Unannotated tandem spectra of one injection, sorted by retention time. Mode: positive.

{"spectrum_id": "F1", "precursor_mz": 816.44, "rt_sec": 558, "productMz": [114.0321,120.0810,181.1005,209.0960,226.1228,242.1174,530.2750,816.4330], "abundance": [3,4,6,23,4,4,4,100]}

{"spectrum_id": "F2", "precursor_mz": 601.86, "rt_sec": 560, "productMz": [166.0778,167.0851,181.1007,209.0959,226.1223,341.3045,342.3076], "abundance": [10,10,25,59,10,100,34]}

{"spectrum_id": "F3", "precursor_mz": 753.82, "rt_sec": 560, "productMz": [117.0547,117.0913,131.0704,133.0859,161.0811,165.0701,166.0777,177.1127,181.1009,191.0842,194.0733,201.0984,205.1067,206.1113,209.0958,210.0999,226.1229,249.1332], "abundance": [18,4,3,41,10,9,13,10,34,4,9,11,46,4,100,22,9,3]}

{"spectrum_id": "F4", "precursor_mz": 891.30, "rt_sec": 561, "productMz": [181.1011,197.0960,209.0958,212.0067,214.0048,224.1066,225.0906,226.1219,242.1169,633.6965,681.2051,690.2134,697.7181,709.7305,718.2350,718.7292,719.2318,778.7695], "abundance": [28,31,100,54,66,82,60,29,52,30,29,26,29,29,28,36,36,33]}

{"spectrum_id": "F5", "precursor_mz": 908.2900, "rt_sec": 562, "productMz": [207.1127,208.0878,212.0066,214.0047,223.0741,240.1015,243.0566,680.7090,689.7133,698.2299,706.2291,777.7492,778.2490,782.7473,786.7587,791.7581,800.2571,810.2390], "abundance": [20,21,48,45,28,100,69,19,20,20,18,21,19,25,25,19,24,18]}

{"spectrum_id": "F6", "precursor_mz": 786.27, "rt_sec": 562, "productMz": [120.0807,165.0697,166.0775,181.1009,182.1040,191.0854,194.0716,201.0984,209.0958,210.0992,226.1224], "abundance": [3,9,19,37,3,7,10,10,100,16,10]}

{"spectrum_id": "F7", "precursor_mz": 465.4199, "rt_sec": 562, "productMz": [117.9254,127.0320,149.8752,185.0977,186.1047,420.2301,422.2809,465.4196], "abundance": [2,3,2,14,2,4,16,100]}

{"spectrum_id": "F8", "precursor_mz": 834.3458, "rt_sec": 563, "productMz": [120.0807,165.0696,166.0773,179.0852,181.1008,182.1042,194.0724,209.0957,210.0998,226.1223], "abundance": [9,10,16,2,31,3,6,100,16,11]}

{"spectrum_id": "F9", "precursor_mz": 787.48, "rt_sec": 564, "productMz": [175.1187,201.0979,202.1012,209.0959,587.3913,588.3943,787.4807], "abundance": [19,100,6,3,12,5,37]}

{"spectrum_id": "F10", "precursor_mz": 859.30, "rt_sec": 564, "productMz": [120.0808,165.0697,166.0775,167.0818,181.1010,182.1045,184.1117,191.0855,194.0726,209.0958,210.0992,219.0909,226.1223,227.1251], "abundance": [6,14,18,2,36,5,3,4,9,100,15,3,13,2]}

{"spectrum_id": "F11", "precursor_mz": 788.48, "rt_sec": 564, "productMz": [175.1187,201.0979,202.1012,587.3911,588.3934,788.4839], "abundance": [18,100,9,10,6,20]}

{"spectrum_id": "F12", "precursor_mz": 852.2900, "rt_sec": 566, "productMz": [120.0808,165.0694,166.0775,167.0814,181.1009,182.1042,184.1117,191.0852,194.0722,209.0957,210.0992,219.0911,226.1221], "abundance": [6,14,18,3,35,6,3,5,9,100,16,4,10]}

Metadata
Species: Theonella swinhoei
Instrument: Q Exactive
Study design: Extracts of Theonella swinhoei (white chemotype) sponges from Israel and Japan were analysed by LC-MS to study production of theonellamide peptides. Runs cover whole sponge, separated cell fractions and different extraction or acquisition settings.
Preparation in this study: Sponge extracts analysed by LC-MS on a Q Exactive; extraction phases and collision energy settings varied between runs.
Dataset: Theonella swinhoei (white chemotype)
